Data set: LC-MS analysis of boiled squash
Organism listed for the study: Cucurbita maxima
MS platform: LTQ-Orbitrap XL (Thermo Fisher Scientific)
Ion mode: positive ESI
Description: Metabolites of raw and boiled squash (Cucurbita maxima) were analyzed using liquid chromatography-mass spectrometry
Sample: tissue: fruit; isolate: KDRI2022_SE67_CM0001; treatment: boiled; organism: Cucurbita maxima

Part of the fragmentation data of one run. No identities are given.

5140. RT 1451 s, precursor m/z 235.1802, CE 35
# Mass  Height
86.0138  1.00
87.1134  0.05

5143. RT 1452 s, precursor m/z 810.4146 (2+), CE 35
# Mass  Height
665.8211  0.12
666.4467  0.12
679.8015  0.45
680.5379  0.45
722.6024  0.26
727.6656  0.08
736.3307  1.00
737.0572  0.81
788.0644  0.28
793.2755  0.09
994.4426  0.07
1065.3875  0.12
1066.4587  0.07
1164.5443  0.29
1165.4579  0.17
1166.6052  0.06
1221.4495  0.15
1222.5449  0.08

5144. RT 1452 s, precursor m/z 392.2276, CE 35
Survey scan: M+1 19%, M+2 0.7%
# Mass  Height
133.1226  0.01
135.0736  0.13
149.1086  0.05
177.1079  0.05
180.0591  0.01
195.0611  1.00
213.0157  0.03
261.0862  0.02
309.9138  0.01
339.0559  0.01
356.6659  0.07
374.1090  0.04
374.8394  0.26

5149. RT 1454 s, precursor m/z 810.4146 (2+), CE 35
# Mass  Height
666.0601  0.14
679.8246  0.31
680.5297  0.33
722.3653  0.10
723.0460  0.08
727.7016  0.05
736.5391  1.00
737.4576  0.14
788.0450  0.17
792.9146  0.04
793.7863  0.05
994.4431  0.04
1065.4097  0.09
1066.4836  0.04
1164.5140  0.22
1165.5848  0.12
1221.5251  0.07
1222.5203  0.05

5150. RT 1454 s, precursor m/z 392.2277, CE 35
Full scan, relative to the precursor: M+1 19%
# Mass  Height
135.0876  0.12
149.0424  0.04
177.1825  0.05
195.1032  1.00
213.0220  0.03
230.1165  0.01
260.9653  0.02
278.8398  0.01
374.6989  0.26

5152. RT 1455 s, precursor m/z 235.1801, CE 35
# Mass  Height
86.0587  1.00
87.0585  0.05

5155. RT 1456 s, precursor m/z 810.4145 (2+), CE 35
# Mass  Height
665.8217  0.09
666.4826  0.09
680.0272  0.57
680.9746  0.08
722.3335  0.08
723.0754  0.09
727.6390  0.05
736.5084  1.00
737.4525  0.16
788.0844  0.19
792.9017  0.05
994.3469  0.05
1065.4373  0.07
1066.3585  0.05
1164.4985  0.20
1165.5134  0.12
1221.5259  0.08
1222.4612  0.06

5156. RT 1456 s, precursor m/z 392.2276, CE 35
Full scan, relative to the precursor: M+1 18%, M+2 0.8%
# Mass  Height
133.1589  0.01
135.0842  0.13
149.0184  0.08
150.0275  0.01
166.9984  0.01
176.9846  0.04
195.0538  1.00
212.9038  0.04
226.9173  0.03
309.9462  0.02
339.0016  0.01
355.1241  0.01
356.7469  0.07
373.7144  0.03
374.7783  0.28

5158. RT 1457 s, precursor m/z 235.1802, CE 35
# Mass  Height
86.0026  1.00
87.0556  0.05

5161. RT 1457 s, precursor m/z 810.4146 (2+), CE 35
# Mass  Height
666.0655  0.23
679.8619  0.62
680.6057  0.44
722.6194  0.20
728.0071  0.09
736.3251  1.00
737.0483  0.79
787.8452  0.14
788.4894  0.18
793.3831  0.08
794.0251  0.06
994.3774  0.06
1065.3413  0.14
1066.5194  0.07
1164.5398  0.31
1165.4817  0.19
1221.4884  0.16
1222.5222  0.11

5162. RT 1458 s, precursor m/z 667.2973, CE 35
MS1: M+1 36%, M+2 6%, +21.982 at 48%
# Mass  Height
401.0776  0.03
452.2739  0.17
478.2773  0.12
496.0374  0.06
510.1414  0.42
575.1415  0.03
591.3471  0.03
599.2402  0.02
607.2269  0.03
617.2473  0.10
631.1943  0.02
635.2027  1.00
649.1014  0.03

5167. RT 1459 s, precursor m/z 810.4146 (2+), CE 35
# Mass  Height
666.1324  0.18
666.9697  0.05
679.8665  0.55
680.5331  0.41
722.6229  0.19
728.0100  0.07
736.4042  1.00
737.0239  0.82
787.8751  0.14
788.5462  0.17
793.3284  0.09
994.4197  0.08
1065.4703  0.13
1066.4900  0.08
1164.5573  0.30
1165.5114  0.17
1221.5275  0.15
1222.5734  0.09

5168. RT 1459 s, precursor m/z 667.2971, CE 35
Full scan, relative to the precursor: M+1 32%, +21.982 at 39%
# Mass  Height
401.1619  0.03
452.2704  0.18
478.1678  0.12
496.0067  0.05
510.1519  0.44
575.2883  0.02
591.1512  0.03
599.2286  0.03
607.1863  0.03
617.1649  0.12
631.2020  0.02
635.1425  1.00
649.0746  0.03

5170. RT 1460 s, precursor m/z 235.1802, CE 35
# Mass  Height
86.0549  1.00
87.1097  0.05

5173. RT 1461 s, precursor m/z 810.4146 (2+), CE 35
# Mass  Height
666.0272  0.13
679.8513  0.34
680.6465  0.28
722.3579  0.07
723.0809  0.07
727.7211  0.04
736.5464  1.00
737.4123  0.15
788.0911  0.18
789.0024  0.03
793.6783  0.07
994.4451  0.04
1065.4690  0.08
1066.5038  0.04
1164.4851  0.19
1165.5536  0.11
1221.5002  0.09
1222.5144  0.06

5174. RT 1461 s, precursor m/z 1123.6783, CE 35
# Mass  Height
863.4481  0.03
898.5532  0.01
948.6620  0.01
994.5148  0.07
1037.5679  0.05
1061.7078  0.01
1065.5690  1.00
1066.5532  0.02
1095.5699  0.03
1105.5610  0.24

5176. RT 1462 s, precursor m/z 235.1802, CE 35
# Mass  Height
86.0473  1.00
87.0324  0.05

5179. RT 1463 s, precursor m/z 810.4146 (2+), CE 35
# Mass  Height
665.8795  0.10
666.5175  0.08
679.8055  0.29
680.5259  0.29
722.6287  0.11
727.6942  0.04
736.5408  1.00
737.4780  0.14
787.8541  0.11
788.6544  0.10
793.2001  0.08
1065.4117  0.08
1066.5153  0.05
1164.4313  0.19
1165.4331  0.10
1166.4802  0.05
1221.4926  0.07
1222.5673  0.06

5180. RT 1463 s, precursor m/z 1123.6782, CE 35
# Mass  Height
863.4550  0.03
898.6409  0.02
948.6802  0.01
994.5217  0.07
1037.5750  0.04
1061.6923  0.02
1065.5809  1.00
1066.6176  0.02
1095.5315  0.04
1105.5796  0.24

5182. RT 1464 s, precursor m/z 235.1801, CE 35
# Mass  Height
86.0697  1.00
87.0939  0.05

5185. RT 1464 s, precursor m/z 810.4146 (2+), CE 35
# Mass  Height
666.0369  0.13
680.1675  0.61
722.5822  0.17
723.4808  0.04
727.6423  0.05
735.9505  0.09
736.5729  1.00
737.4507  0.17
787.8376  0.10
788.6289  0.10
793.2039  0.08
994.3154  0.05
1065.4321  0.11
1066.4983  0.05
1164.4996  0.21
1165.4882  0.11
1221.4700  0.08
1222.5066  0.06

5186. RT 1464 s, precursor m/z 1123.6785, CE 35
# Mass  Height
863.4852  0.03
898.4594  0.02
948.6377  0.01
994.4961  0.08
1037.5981  0.04
1061.6732  0.02
1065.5901  1.00
1066.5371  0.02
1095.6816  0.03
1105.6078  0.23

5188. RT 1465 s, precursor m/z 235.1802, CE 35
# Mass  Height
86.0356  1.00
87.1048  0.05

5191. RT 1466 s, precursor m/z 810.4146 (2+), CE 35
# Mass  Height
665.9127  0.14
666.5916  0.08
679.7685  0.46
680.5457  0.39
722.3646  0.12
723.0971  0.12
727.6032  0.07
736.3207  1.00
737.0513  0.62
788.0515  0.24
793.3951  0.12
994.3640  0.06
1065.4524  0.12
1066.4493  0.06
1164.4187  0.28
1165.5145  0.15
1221.5582  0.11
1222.4543  0.09

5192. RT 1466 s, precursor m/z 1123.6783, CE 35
# Mass  Height
863.5565  0.02
898.5912  0.02
948.6377  0.01
994.4924  0.08
1037.5618  0.04
1061.5637  0.01
1065.5682  1.00
1066.5720  0.02
1095.6812  0.03
1104.9934  0.01
1105.6036  0.23

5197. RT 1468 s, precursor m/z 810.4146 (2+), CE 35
# Mass  Height
666.0381  0.14
680.0301  0.49
680.9714  0.08
722.6513  0.13
723.5605  0.03
727.6782  0.05
736.5474  1.00
737.5417  0.12
788.0846  0.16
789.0227  0.03
792.8486  0.04
793.6306  0.06
1065.3673  0.07
1066.3594  0.07
1164.4418  0.20
1165.4827  0.10
1221.5288  0.08
1222.4969  0.05

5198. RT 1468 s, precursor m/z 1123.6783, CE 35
# Mass  Height
863.4309  0.02
898.5269  0.01
948.5864  0.01
994.5566  0.07
1037.5891  0.04
1061.6757  0.02
1065.5352  1.00
1066.5725  0.02
1095.5431  0.03
1105.5726  0.23

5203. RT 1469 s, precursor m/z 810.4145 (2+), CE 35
# Mass  Height
665.7880  0.12
666.4940  0.13
679.7505  0.47
680.5394  0.39
722.5651  0.21
728.0765  0.05
736.3426  1.00
737.1271  0.78
788.0274  0.25
788.9966  0.07
793.5490  0.08
994.3806  0.06
1065.4607  0.13
1164.4182  0.28
1165.4822  0.18
1166.5500  0.05
1221.5048  0.10
1222.5323  0.07

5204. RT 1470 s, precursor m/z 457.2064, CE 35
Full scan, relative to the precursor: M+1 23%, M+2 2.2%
# Mass  Height
149.0782  0.04
151.1093  0.05
165.1956  0.09
191.1828  0.03
209.1111  1.00
420.9705  0.02
439.2281  0.02

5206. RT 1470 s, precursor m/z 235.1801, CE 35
# Mass  Height
86.0487  1.00
87.0342  0.05

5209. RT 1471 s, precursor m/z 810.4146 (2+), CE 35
# Mass  Height
666.0676  0.21
679.8683  0.56
680.5511  0.36
722.6982  0.22
727.7708  0.06
736.3629  1.00
737.0334  0.72
788.0339  0.27
788.9553  0.06
793.2537  0.13
794.0858  0.05
994.3932  0.06
1065.4008  0.13
1066.4595  0.06
1164.4880  0.33
1165.4788  0.17
1221.5190  0.14
1222.6071  0.08

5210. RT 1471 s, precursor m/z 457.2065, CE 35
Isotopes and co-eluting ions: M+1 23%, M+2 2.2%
# Mass  Height
149.1604  0.04
151.1972  0.05
165.1168  0.12
191.0930  0.03
193.2271  0.02
209.1443  1.00
420.9665  0.02
439.0997  0.01

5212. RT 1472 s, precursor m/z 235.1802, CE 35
# Mass  Height
86.0455  1.00
87.1303  0.05

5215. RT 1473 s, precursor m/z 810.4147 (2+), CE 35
# Mass  Height
308.2339  0.05
666.1367  0.24
679.7878  0.48
680.5478  0.51
722.5930  0.23
727.6569  0.07
736.3735  1.00
737.0209  0.80
788.0778  0.29
793.1828  0.13
794.0977  0.07
994.3032  0.08
1065.3884  0.13
1066.4275  0.07
1164.4592  0.32
1165.5190  0.21
1221.4836  0.15
1222.4767  0.09

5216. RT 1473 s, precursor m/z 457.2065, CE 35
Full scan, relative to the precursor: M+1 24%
# Mass  Height
149.0285  0.04
191.0990  0.04
193.1834  0.02
209.1607  1.00
421.0595  0.02
439.1204  0.03

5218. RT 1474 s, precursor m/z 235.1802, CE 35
# Mass  Height
85.9923  1.00
87.0778  0.05

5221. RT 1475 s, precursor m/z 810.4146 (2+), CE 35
# Mass  Height
308.2252  0.06
665.8994  0.15
666.5351  0.12
679.7792  0.51
680.4913  0.49
722.7398  0.21
736.3620  1.00
737.0189  0.75
788.0378  0.26
793.4700  0.10
994.3970  0.07
1065.3832  0.12
1066.4503  0.07
1164.4662  0.36
1165.5232  0.16
1166.5847  0.06
1221.4996  0.16
1222.5081  0.08

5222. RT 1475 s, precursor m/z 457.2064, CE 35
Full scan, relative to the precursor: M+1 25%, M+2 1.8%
# Mass  Height
149.0701  0.04
165.1706  0.12
191.1207  0.05
193.1930  0.02
209.1064  1.00
420.8950  0.03
438.8358  0.04

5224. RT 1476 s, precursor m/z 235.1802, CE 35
# Mass  Height
86.0427  1.00
87.1632  0.06

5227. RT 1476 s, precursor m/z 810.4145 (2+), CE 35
# Mass  Height
666.1185  0.25
680.0137  0.80
680.9540  0.13
722.4061  0.11
723.0778  0.12
727.9335  0.05
736.3311  1.00
737.0337  0.82
788.0424  0.27
793.3871  0.08
994.4333  0.07
1065.3486  0.14
1066.4995  0.07
1164.4298  0.29
1165.5310  0.18
1166.5380  0.06
1221.5095  0.13
1222.5479  0.08

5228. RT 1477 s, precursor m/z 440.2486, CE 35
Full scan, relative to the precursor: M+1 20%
# Mass  Height
145.0506  0.07
162.9183  0.14
199.0481  0.02
207.2184  0.03
217.0288  0.07
222.8881  0.04
225.1584  0.07
237.0982  0.03
240.9223  0.12
243.0556  0.13
255.1685  0.05
258.8706  0.49
272.9713  0.08
276.2658  0.03
276.9830  0.13
294.8408  1.00
312.7748  0.04
404.8185  0.05

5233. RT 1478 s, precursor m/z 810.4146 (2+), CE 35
# Mass  Height
666.0410  0.23
679.8200  0.43
680.4755  0.42
722.5493  0.19
727.9932  0.07
736.3836  1.00
737.0414  0.77
787.8061  0.18
788.5691  0.14
793.2630  0.08
994.4519  0.09
1065.3988  0.13
1066.3831  0.06
1164.4579  0.30
1165.5166  0.17
1166.5325  0.05
1221.5085  0.10
1222.5565  0.10

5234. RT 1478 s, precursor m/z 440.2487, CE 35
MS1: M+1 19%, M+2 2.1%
# Mass  Height
145.0653  0.06
162.9059  0.14
207.1386  0.03
217.0455  0.08
223.0478  0.03
225.1352  0.07
237.1738  0.04
241.0579  0.10
243.1555  0.13
255.2514  0.04
258.9431  0.55
273.1937  0.07
276.8385  0.16
294.8724  1.00
312.1885  0.03
312.9227  0.03
404.3452  0.04
404.9666  0.03

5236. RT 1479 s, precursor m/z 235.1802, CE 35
# Mass  Height
86.0256  1.00
87.1069  0.05

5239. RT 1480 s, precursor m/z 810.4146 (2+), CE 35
# Mass  Height
665.8300  0.16
666.5711  0.12
679.7756  0.50
680.5480  0.45
722.6555  0.21
728.2416  0.07
736.3384  1.00
737.0248  0.80
787.8623  0.16
788.5613  0.15
792.9973  0.11
994.4448  0.06
1065.4028  0.14
1066.4712  0.06
1164.4766  0.34
1165.4523  0.18
1221.4830  0.13
1222.4629  0.09

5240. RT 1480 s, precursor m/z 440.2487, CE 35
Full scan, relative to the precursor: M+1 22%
# Mass  Height
145.0401  0.08
162.9396  0.18
207.2180  0.03
216.8564  0.10
222.9793  0.05
225.1751  0.09
237.1362  0.05
241.0398  0.10
243.1168  0.15
255.0483  0.05
259.0399  0.48
273.2161  0.10
276.9129  0.18
294.3477  0.20
295.0423  1.00
312.8177  0.06
404.7649  0.05
422.4886  0.06

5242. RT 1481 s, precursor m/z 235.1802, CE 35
# Mass  Height
86.0539  1.00
87.0853  0.05

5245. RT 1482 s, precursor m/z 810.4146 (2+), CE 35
# Mass  Height
665.8876  0.09
666.6059  0.08
680.0277  0.52
680.9810  0.09
722.6561  0.16
727.7195  0.06
735.9467  0.06
736.5806  1.00
737.4814  0.16
787.9496  0.11
788.6383  0.08
793.2411  0.07
1065.3713  0.08
1066.4930  0.05
1164.4972  0.21
1165.5531  0.13
1221.4708  0.08
1222.4730  0.05

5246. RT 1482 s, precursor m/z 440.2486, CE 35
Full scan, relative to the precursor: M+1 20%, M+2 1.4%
# Mass  Height
144.9793  0.08
163.1004  0.15
207.2180  0.03
216.9279  0.12
222.9530  0.08
225.2029  0.08
237.0951  0.05
240.9840  0.18
243.2098  0.17
255.2107  0.05
258.8992  0.68
273.0874  0.11
276.8463  0.21
295.0533  1.00
403.7471  0.03
404.3918  0.03
405.0779  0.05
421.9002  0.03

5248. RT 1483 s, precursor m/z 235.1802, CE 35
# Mass  Height
86.0448  1.00
87.0828  0.06

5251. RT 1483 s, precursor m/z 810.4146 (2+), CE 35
# Mass  Height
665.8529  0.15
666.5386  0.11
679.8232  0.54
680.4506  0.27
681.0627  0.11
722.4206  0.13
723.0413  0.12
727.5903  0.08
736.3583  1.00
737.0358  0.70
787.8223  0.14
788.5313  0.14
793.5676  0.11
1065.4844  0.11
1164.4199  0.33
1165.4832  0.15
1221.5286  0.13
1222.5515  0.09

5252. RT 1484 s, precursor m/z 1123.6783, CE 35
# Mass  Height
863.3990  0.02
898.5426  0.02
948.5970  0.02
994.5247  0.07
1037.5359  0.04
1061.6616  0.02
1065.5997  1.00
1066.5297  0.02
1095.6279  0.04
1105.5759  0.24

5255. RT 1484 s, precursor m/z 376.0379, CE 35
# Mass  Height
307.9349  1.00
308.9883  0.05

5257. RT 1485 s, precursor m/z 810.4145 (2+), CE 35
# Mass  Height
666.0685  0.25
679.8212  0.56
680.5580  0.41
722.6144  0.25
727.7211  0.08
735.7757  0.06
736.3997  1.00
737.0132  0.86
787.8147  0.16
788.5705  0.19
793.5550  0.11
994.3438  0.06
1065.4799  0.12
1066.4072  0.07
1164.4575  0.31
1165.4965  0.17
1221.4908  0.14
1222.5215  0.11

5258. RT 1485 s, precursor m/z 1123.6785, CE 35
# Mass  Height
863.4635  0.02
898.6205  0.02
948.5850  0.02
994.5718  0.07
1037.6056  0.04
1061.6158  0.01
1065.6006  1.00
1066.5935  0.02
1095.5940  0.03
1105.6161  0.25

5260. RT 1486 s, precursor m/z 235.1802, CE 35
# Mass  Height
86.0552  1.00
87.0639  0.05

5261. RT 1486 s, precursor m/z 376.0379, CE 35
# Mass  Height
307.9468  1.00
308.9203  0.08

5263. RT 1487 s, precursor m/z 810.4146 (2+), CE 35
# Mass  Height
666.1038  0.23
680.0583  0.90
680.9670  0.09
722.4182  0.13
723.0440  0.13
728.1397  0.09
736.3470  1.00
737.0579  0.83
788.0673  0.28
793.1680  0.09
794.0291  0.07
994.4046  0.08
1065.3854  0.14
1066.4622  0.07
1164.4584  0.33
1165.5349  0.19
1221.4481  0.13
1222.4932  0.08

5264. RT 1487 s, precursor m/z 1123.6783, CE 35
# Mass  Height
863.4905  0.02
898.4927  0.02
948.5726  0.01
994.5996  0.07
1037.5551  0.04
1061.6372  0.02
1065.5786  1.00
1066.5847  0.02
1095.7148  0.03
1105.6228  0.25

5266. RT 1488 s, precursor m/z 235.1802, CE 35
# Mass  Height
86.0244  1.00
87.1314  0.05
